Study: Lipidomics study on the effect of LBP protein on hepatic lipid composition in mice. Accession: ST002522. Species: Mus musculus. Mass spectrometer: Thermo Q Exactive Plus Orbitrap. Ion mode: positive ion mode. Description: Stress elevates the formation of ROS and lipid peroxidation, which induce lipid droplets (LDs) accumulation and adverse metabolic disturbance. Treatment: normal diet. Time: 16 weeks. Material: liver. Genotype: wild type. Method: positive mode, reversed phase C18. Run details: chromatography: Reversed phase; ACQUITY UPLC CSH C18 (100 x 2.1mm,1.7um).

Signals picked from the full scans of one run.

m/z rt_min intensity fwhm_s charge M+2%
379.0155 0.03 1.0e5 2 - -
379.0153 0.54 8.9e4 12 - -
228.1063 0.75 1.3e5 8 - -
1026.3762 0.89 8.2e5 5 - -
585.1196 0.89 5.1e5 7 - -
423.0657 0.89 5.1e5 8 - -
427.0774 0.89 5.1e5 5 - -
667.2320 0.91 7.9e5 8 - -
406.1338 0.91 7.8e5 8 - -
652.1763 0.91 7.7e5 6 - -
674.1584 0.91 7.7e5 6 - -
594.2266 0.91 7.5e5 7 - -
468.1403 0.91 6.1e5 4 - -
450.1291 0.91 5.4e5 6 - -
247.0587 0.91 4.8e5 11 - -
210.0805 0.91 3.8e5 5 - -
690.1323 0.93 1.0e6 8 - -
668.1495 0.93 1.0e6 7 - -
263.0747 0.93 9.9e5 6 - -
505.1783 0.93 9.5e5 9 - -
241.0804 0.93 9.5e5 4 - -
422.1075 0.93 6.2e5 7 - -
384.1529 0.93 6.1e5 4 - -
284.1350 0.93 5.4e5 6 - -
401.2159 0.93 5.2e5 4 - -
723.1990 0.93 5.0e5 4 - -
559.3221 0.93 4.9e5 6 - -
370.2097 0.93 4.9e5 4 - -
280.1401 0.93 4.7e5 4 - -
335.0962 0.93 4.6e5 6 - -
649.2214 0.93 4.6e5 5 - -
334.1119 0.93 4.5e5 6 - -
537.1705 0.93 4.0e5 3 - -
300.1457 0.93 3.7e5 5 - -
636.2741 0.93 3.6e5 10 - -
240.0965 0.94 1.0e6 5 - -
261.1454 0.94 1.0e6 6 - -
266.0759 0.94 9.0e5 7 - -
274.0867 0.94 8.8e5 4 - -
276.1453 0.94 8.7e5 7 - -
496.2748 0.94 8.6e5 7 - -
512.1045 0.94 8.5e5 8 - -
350.0862 0.94 8.2e5 10 - -
292.2028 0.94 7.0e5 8 - -
248.0363 0.94 7.0e5 4 - -
305.1220 0.94 7.0e5 6 - -
304.1017 0.94 6.8e5 6 - -
262.0921 0.94 6.6e5 7 - -
260.1615 0.94 6.5e5 4 - -
223.1186 0.94 6.4e5 8 - -
407.2304 0.94 6.2e5 6 - -
282.1205 0.94 6.2e5 7 - -
365.0951 0.94 6.1e5 7 - -
351.0701 0.94 5.9e5 7 - -
321.0954 0.94 5.7e5 4 - -
328.1377 0.94 5.2e5 6 - -
271.0658 0.94 4.8e5 4 - -
706.1068 0.94 4.8e5 4 - -
228.0988 0.94 4.8e5 4 - -
490.1221 0.94 4.8e5 4 - -
357.2144 0.94 4.3e5 9 - -
298.1174 0.94 4.3e5 9 - -
248.0652 0.94 4.3e5 4 - -
294.1556 0.94 4.1e5 4 - -
249.0383 0.94 4.1e5 6 - -
331.1125 0.94 3.9e5 6 - -
293.0852 0.94 3.6e5 4 - -
573.3382 0.94 3.3e5 10 - -
288.1065 0.94 2.7e5 6 - -
216.0641 0.94 2.4e5 15 - -
287.0398 0.96 9.8e5 7 - -
298.0978 0.96 9.7e5 4 - -
270.0501 0.96 9.0e5 4 - -
229.1557 0.96 8.8e5 7 - -
263.1112 0.96 8.6e5 4 - -
482.2975 0.96 8.0e5 8 1 -
256.0705 0.96 7.6e5 4 - -
601.0937 0.96 7.5e5 7 - -
220.1189 0.96 7.4e5 7 - -
204.0875 0.96 7.2e5 10 - -
640.4060 0.96 7.0e5 4 - -
617.0679 0.96 6.4e5 7 - -
284.1008 0.96 6.1e5 10 - -
347.0865 0.96 5.5e5 9 - -
288.2040 0.96 5.4e5 6 - -
279.0489 0.96 5.3e5 7 - -
205.0980 0.96 5.2e5 8 - -
441.0372 0.96 4.9e5 7 - -
261.0497 0.96 4.4e5 9 - -
641.3166 0.96 3.1e5 8 - -
409.1860 0.96 3.0e5 9 - -
432.2815 0.96 2.5e5 10 - -
552.2418 0.96 2.5e5 11 - -
221.1869 0.98 1.0e6 11 - -
538.2831 0.98 9.7e5 7 1 -
218.1397 0.98 9.1e5 7 - -
296.1953 0.98 8.7e5 5 - -
592.1868 0.98 6.2e5 8 - -
544.0524 0.98 5.9e5 7 - -
576.2387 0.98 4.5e5 6 - -
361.1020 0.98 4.5e5 9 - -
301.5481 0.98 4.3e5 12 - -
290.1607 0.98 4.2e5 12 - -
204.1352 0.98 3.9e5 5 - -
520.3352 0.98 3.7e5 11 - -
316.2130 0.98 3.7e5 10 - -
246.1710 0.98 3.6e5 6 - -
213.1605 0.98 3.5e5 7 - -
325.2495 0.98 3.5e5 9 - -
564.3608 0.98 3.0e5 10 - -
443.0657 1.00 8.1e5 6 - -
381.2162 1.00 7.6e5 7 - -
264.0392 1.00 7.4e5 8 - -
320.0755 1.00 6.3e5 8 - -
455.0136 1.00 6.2e5 7 - -
232.1166 1.00 5.8e5 5 - -
293.0645 1.00 5.4e5 9 - -
267.1812 1.00 5.0e5 8 - -
372.1004 1.00 4.9e5 5 - -
237.1706 1.00 4.8e5 6 - -
368.2072 1.00 4.5e5 7 - -
301.5431 1.00 4.3e5 9 - -
291.1210 1.00 4.3e5 6 - -
317.0944 1.00 3.4e5 8 - -
303.1789 1.00 3.2e5 8 - -
552.3426 1.00 3.2e5 9 - -
611.1224 1.00 3.0e5 8 - -
223.1549 1.00 2.9e5 6 - -
459.0386 1.02 9.7e5 5 - -
270.1475 1.02 9.4e5 6 - -
201.9345 1.02 8.1e5 10 - -
281.1971 1.02 7.6e5 6 - -
464.2850 1.02 7.4e5 12 - -
319.1531 1.02 7.2e5 9 - -
295.2129 1.02 7.2e5 9 - -
210.0900 1.02 6.0e5 8 - -
215.1012 1.02 5.2e5 6 - -
305.1373 1.02 4.6e5 8 - -
261.1108 1.02 4.5e5 6 - -
326.1850 1.02 4.3e5 8 - -
259.1530 1.02 4.0e5 5 - -
275.1265 1.02 3.8e5 9 - -
329.0270 1.02 3.2e5 6 - -
363.1792 1.02 3.1e5 10 - -
364.0546 1.04 9.5e5 8 - -
449.0687 1.04 7.4e5 10 - -
333.1684 1.04 5.9e5 9 - -
423.0915 1.04 5.8e5 6 - -
465.0430 1.04 5.5e5 12 - -
342.0152 1.04 5.4e5 9 - -
608.4072 1.04 4.2e5 8 - -
408.0812 1.04 4.0e5 7 - -
207.0152 1.04 3.4e5 32 - -
402.1805 1.04 3.4e5 9 - -
273.1687 1.04 2.3e5 8 - -
627.0962 1.04 2.3e5 13 - -
352.2585 1.04 1.9e5 5 - -
441.2744 1.04 1.8e5 8 - -
499.1029 1.04 1.7e5 5 - -
368.2324 1.06 8.7e5 7 - -
226.1811 1.06 7.3e5 10 - -
222.9892 1.06 6.4e5 23 - -
380.0287 1.06 6.1e5 12 - -
500.3063 1.06 4.9e5 9 - -
309.2281 1.06 4.5e5 9 - -
370.2815 1.06 4.4e5 8 - -
241.9990 1.06 4.4e5 8 - -
218.2124 1.06 3.7e5 8 - -
424.0554 1.06 2.6e5 8 - -
266.1738 1.06 2.3e5 7 - -
219.1753 1.06 1.5e5 9 - -
230.1760 1.06 1.4e5 9 - -
285.8962 1.06 1.4e5 8 - -
207.9894 1.06 8.4e4 9 - -
347.1843 1.09 6.0e5 8 - -
437.2794 1.09 5.9e5 10 - -
377.1951 1.09 4.3e5 9 - -
409.1638 1.09 3.9e5 6 - -
384.2971 1.09 3.7e5 11 - -
241.1071 1.09 3.6e5 13 - -
326.2545 1.09 3.4e5 9 - -
419.2686 1.09 3.2e5 8 - -
381.3132 1.09 2.5e5 12 - -
331.2097 1.09 2.4e5 9 - -
428.3238 1.09 1.7e5 6 - -
364.1897 1.09 1.1e5 6 - -
282.1477 1.11 6.2e5 9 - -
405.2266 1.11 4.3e5 6 - -
250.1788 1.11 4.2e5 8 - -
244.1918 1.11 3.6e5 11 - -
340.2708 1.11 2.2e5 10 - -
542.2175 1.11 2.0e5 5 - -
470.8501 1.11 1.5e5 13 - -
369.1705 1.11 1.4e5 11 - -
206.8869 1.11 1.4e5 12 - -
230.2125 1.11 1.3e5 6 - -
286.9527 1.11 1.3e5 11 - -
271.1915 1.11 1.0e5 59 - -
479.3614 1.13 7.0e5 11 1 -
246.2437 1.13 4.3e5 10 - -
474.2873 1.13 3.9e5 9 - -
361.1999 1.13 3.8e5 9 - -
317.1737 1.13 2.4e5 9 - -
330.1589 1.13 2.4e5 16 - -
479.3887 1.13 2.1e5 11 - -
419.2426 1.13 2.0e5 8 - -
303.1579 1.13 1.9e5 8 - -
431.2196 1.13 1.5e5 12 - -
358.8360 1.13 1.1e5 12 - -
446.2559 1.13 1.0e5 9 - -
211.1338 1.13 8.8e4 31 - -
334.8748 1.13 7.7e4 19 - -
237.1495 1.13 7.1e4 23 - -
350.2104 1.15 7.2e5 13 1 -
436.3189 1.15 3.2e5 11 - -
267.1237 1.15 2.8e5 10 - -
302.9267 1.15 2.3e5 21 - -
279.2179 1.15 1.7e5 9 - -
538.8385 1.15 1.2e5 15 - -
570.7855 1.15 1.1e5 12 - -
497.3372 1.15 1.0e5 9 - -
373.1998 1.15 1.0e5 9 - -
399.3275 1.15 8.1e4 54 - -
299.1862 1.15 7.1e4 19 - -
274.8743 1.17 4.4e5 14 - -
421.3191 1.17 3.5e5 9 - -
290.8484 1.17 3.3e5 17 - -
488.3029 1.17 3.2e5 14 1 -
348.1949 1.17 2.8e5 11 - -
318.9007 1.17 2.1e5 17 - -
398.3131 1.17 1.9e5 11 - -
310.2379 1.17 1.8e5 7 - -
264.8455 1.17 1.8e5 14 - -
258.9004 1.17 1.7e5 14 - -
664.4676 1.17 1.4e5 12 - -
896.7225 1.17 1.3e5 45 - -
312.2543 1.17 1.2e5 21 - -
374.9384 1.17 1.1e5 17 - -
899.7430 1.17 1.1e5 41 - -
254.2125 1.17 1.1e5 11 - -
272.1505 1.17 9.9e4 55 - -
923.7488 1.17 9.6e4 23 - -
869.7023 1.17 9.1e4 23 - -
397.2014 1.17 8.9e4 12 - -
358.9646 1.17 7.9e4 16 - -
263.2017 1.17 7.8e4 28 - -
414.2169 1.20 6.6e5 11 - -
352.2260 1.20 5.2e5 17 - -
281.1393 1.20 2.9e5 11 - -
449.3503 1.20 1.8e5 9 - -
789.4706 1.20 1.3e5 5 - -
429.2423 1.20 9.6e4 19 - -
366.2870 1.20 8.2e4 9 - -
362.3277 1.22 9.0e5 11 1 -
502.3186 1.22 6.6e5 10 1 -
516.3345 1.22 4.9e5 9 - -
400.2839 1.22 2.4e5 11 - -
518.3138 1.22 2.3e5 10 - -
570.2488 1.22 2.3e5 8 1 -
354.2863 1.22 2.1e5 8 - -
459.2511 1.22 1.8e5 12 - -
437.1952 1.22 1.6e5 13 - -
375.2159 1.22 1.5e5 10 - -
292.2282 1.22 1.3e5 16 - -
493.3424 1.22 1.1e5 9 - -
406.3544 1.22 1.0e5 8 - -
331.1894 1.22 9.3e4 5 - -
412.3285 1.22 8.5e4 9 - -
679.3196 1.22 7.5e4 9 - -
438.3808 1.22 7.3e4 48 - -
442.7977 1.24 1.9e5 9 - -
294.1842 1.24 1.6e5 9 - -
292.8465 1.24 1.2e5 13 - -
380.8715 1.24 9.1e4 16 - -
222.1498 1.24 8.9e4 19 - -
355.2643 1.24 8.6e4 8 - -
307.0347 1.24 7.6e4 6 - -
356.2569 1.26 3.4e5 11 - -
426.3231 1.26 2.2e5 9 - -
316.2858 1.26 1.0e5 17 - -
424.2842 1.26 1.0e5 23 - -
353.2303 1.26 9.7e4 12 - -
340.2843 1.26 9.2e4 16 - -
384.3105 1.26 9.1e4 13 - -
329.2699 1.26 8.4e4 30 - -
365.1587 1.26 6.5e4 5 - -
381.2528 1.28 3.2e5 9 1 -
354.2419 1.28 2.8e5 11 - -
343.2967 1.28 1.3e5 8 - -
368.3021 1.28 8.9e4 8 - -
256.2283 1.28 8.4e4 12 - -
214.1448 1.28 7.1e4 20 - -
316.2495 1.28 6.3e4 25 - -
493.3770 1.28 6.1e4 5 - -
290.2702 1.31 2.4e5 12 - -
320.8710 1.31 1.1e5 28 - -
295.1917 1.31 6.1e4 23 - -
408.2890 1.33 1.1e5 29 - -
363.2810 1.33 6.2e4 8 - -
475.3317 1.33 6.2e4 9 - -
332.1997 1.35 1.8e5 15 - -
406.2733 1.35 1.1e5 17 - -
212.8433 1.35 9.1e4 23 - -
336.8450 1.35 8.8e4 20 - -
845.7032 1.35 6.4e4 8 - -
666.3650 1.35 5.7e4 11 - -
244.2647 1.38 2.2e5 15 - -
898.7378 1.38 2.0e5 57 - -
697.2192 1.38 1.5e5 9 - -
254.2490 1.38 9.3e4 23 - -
350.3068 1.38 6.2e4 24 - -
659.2631 1.40 3.5e5 11 1 -
272.2597 1.40 2.0e5 11 - -
681.2454 1.40 1.3e5 11 - -
608.2425 1.40 8.9e4 14 - -
570.2853 1.42 8.3e5 19 1 -
580.2827 1.42 6.3e5 11 1 -
603.2965 1.42 3.8e5 12 - -
638.3336 1.42 3.4e5 12 1 -
643.2894 1.42 2.1e5 14 1 -
294.2442 1.42 1.8e5 27 - -
597.3068 1.42 1.0e5 11 - -
564.3089 1.42 5.8e4 8 - -
546.2853 1.44 8.8e5 17 1 -
440.3390 1.44 1.0e5 12 - -
364.8974 1.44 9.7e4 24 - -
584.2413 1.44 8.5e4 16 - -
665.2713 1.44 6.8e4 9 - -
337.2750 1.46 2.3e5 15 - -
500.2796 1.46 1.9e5 13 1 -
304.2859 1.46 1.5e5 12 - -
530.2672 1.46 7.3e4 13 - -
556.2827 1.49 9.5e5 12 1 8
290.2855 1.49 3.1e5 11 1 -
492.3115 1.49 1.0e5 14 - -
348.9233 1.49 9.7e4 33 - -
568.2702 1.49 8.7e4 13 - -
522.2857 1.49 7.2e4 14 - -
346.3330 1.51 2.5e5 11 - -
623.3194 1.51 1.3e5 19 - -
468.3916 1.51 8.3e4 17 - -
690.2600 1.51 8.2e4 7 - -
512.4183 1.51 7.7e4 17 - -
390.3596 1.51 6.6e4 7 - -
302.3066 1.53 6.2e5 11 1 -
674.2863 1.53 1.7e5 10 - -
540.3086 1.53 1.5e5 16 - -
363.2911 1.53 1.5e5 16 - -
397.3808 1.53 8.3e4 7 - -
263.1653 1.53 6.8e4 47 - -
372.3122 1.53 6.7e4 21 - -
388.2556 1.53 6.6e4 15 - -
247.1703 1.53 5.9e4 16 - -
341.3177 1.55 3.5e5 12 1 -
532.3870 1.55 2.2e5 10 - -
317.1162 1.55 2.1e5 8 - -
261.2224 1.55 1.2e5 31 - -
576.4130 1.55 8.6e4 7 - -
340.2957 1.55 8.2e4 22 - -
468.3108 1.57 7.5e5 12 1 -
506.2667 1.57 3.7e5 10 1 -
318.2416 1.57 3.7e5 13 1 -
278.2490 1.57 2.4e5 14 1 -
488.3606 1.57 2.3e5 10 1 -
509.2895 1.57 1.8e5 12 1 -
301.1422 1.57 1.5e5 9 - -
476.2792 1.57 1.3e5 10 - -
586.2332 1.57 1.2e5 13 - -
465.2632 1.57 1.0e5 6 - -
490.2925 1.57 9.5e4 10 - -
652.2940 1.57 9.0e4 9 - -
666.2580 1.57 7.5e4 6 - -
245.2275 1.57 6.6e4 16 - -
368.3170 1.57 6.5e4 13 - -
312.2264 1.57 5.7e4 23 - -
279.1602 1.60 4.5e5 13 1 -
564.2512 1.60 2.8e5 10 1 -
444.3338 1.60 2.7e5 10 1 -
658.3128 1.60 1.3e5 8 - -
269.1759 1.60 1.0e5 54 - -
446.4010 1.60 8.9e4 10 - -
877.8092 1.60 8.1e4 12 - -
279.1966 1.60 7.6e4 52 - -
297.1707 1.60 6.3e4 20 - -
548.2772 1.62 5.3e5 10 1 -
650.2863 1.62 2.2e5 9 - -
308.0923 1.62 1.6e5 103 - -
301.5431 1.62 1.5e5 17 - -
214.2540 1.62 8.4e4 9 - -
258.0989 1.62 8.3e4 21 - -
227.1651 1.62 8.2e4 25 - -
374.2912 1.62 7.3e4 9 - -
572.2956 1.62 7.1e4 19 - -
323.2591 1.62 7.1e4 9 - -
213.1495 1.62 6.4e4 16 - -
351.2546 1.62 6.3e4 36 - -
358.9812 1.64 2.8e5 9 - -
634.3129 1.64 1.8e5 10 - -
385.2749 1.64 1.7e5 14 - -
612.5592 1.64 1.2e5 58 - -
